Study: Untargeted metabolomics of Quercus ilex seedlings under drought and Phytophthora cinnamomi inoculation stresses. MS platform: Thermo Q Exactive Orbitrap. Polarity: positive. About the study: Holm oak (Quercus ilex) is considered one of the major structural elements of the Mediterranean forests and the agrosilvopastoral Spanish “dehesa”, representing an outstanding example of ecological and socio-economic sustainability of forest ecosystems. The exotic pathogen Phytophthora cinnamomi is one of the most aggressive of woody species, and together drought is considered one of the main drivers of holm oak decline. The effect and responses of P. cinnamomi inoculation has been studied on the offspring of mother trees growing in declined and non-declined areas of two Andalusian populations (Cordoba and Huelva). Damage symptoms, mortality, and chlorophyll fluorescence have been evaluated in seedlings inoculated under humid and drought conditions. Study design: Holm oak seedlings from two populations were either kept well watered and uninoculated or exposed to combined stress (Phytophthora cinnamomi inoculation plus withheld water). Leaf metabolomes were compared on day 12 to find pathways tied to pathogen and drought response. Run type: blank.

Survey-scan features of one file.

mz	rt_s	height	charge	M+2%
376.8493	792	4.6e5	-	-
146.9963	792	4.1e5	-	-
137.0006	792	4.0e5	-	-
178.9745	792	1.2e6	-	-
119.9817	792	1.1e6	-	-
162.9584	792	8.9e5	-	-
128.9887	792	7.4e5	-	-
292.9074	792	6.6e5	-	-
279.9104	792	6.3e5	-	-
290.8550	792	5.4e5	-	-
183.0423	792	4.0e5	-	-
121.0436	793	1.4e6	-	-
201.9866	793	1.2e6	-	-
105.9627	793	1.1e6	-	-
233.9500	793	8.8e5	-	-
108.9258	793	8.1e5	-	-
156.0416	793	7.6e5	-	-
330.8977	793	5.8e5	-	-
326.9027	793	5.7e5	-	-
374.8528	793	4.7e5	-	-
165.9845	793	4.4e5	-	-
162.0702	793	4.0e5	-	-
177.9573	793	1.5e6	-	-
140.0679	793	1.1e6	-	-
192.9235	793	9.3e5	-	-
107.9596	793	7.8e5	-	-
194.9205	793	5.3e5	-	-
235.9469	793	5.3e5	-	-
109.9585	793	5.0e5	-	-
116.3737	793	4.6e5	-	-
117.6024	793	4.0e5	-	-
237.9457	793	3.8e5	-	-
125.9799	793	3.7e5	-	-
98.9593	793	1.4e6	-	-
159.9900	793	1.1e6	-	-
154.0734	793	1.0e6	-	-
168.9473	793	1.0e6	-	-
116.9936	793	6.2e5	-	-
110.9229	793	4.9e5	-	-
298.9601	794	1.6e6	-	-
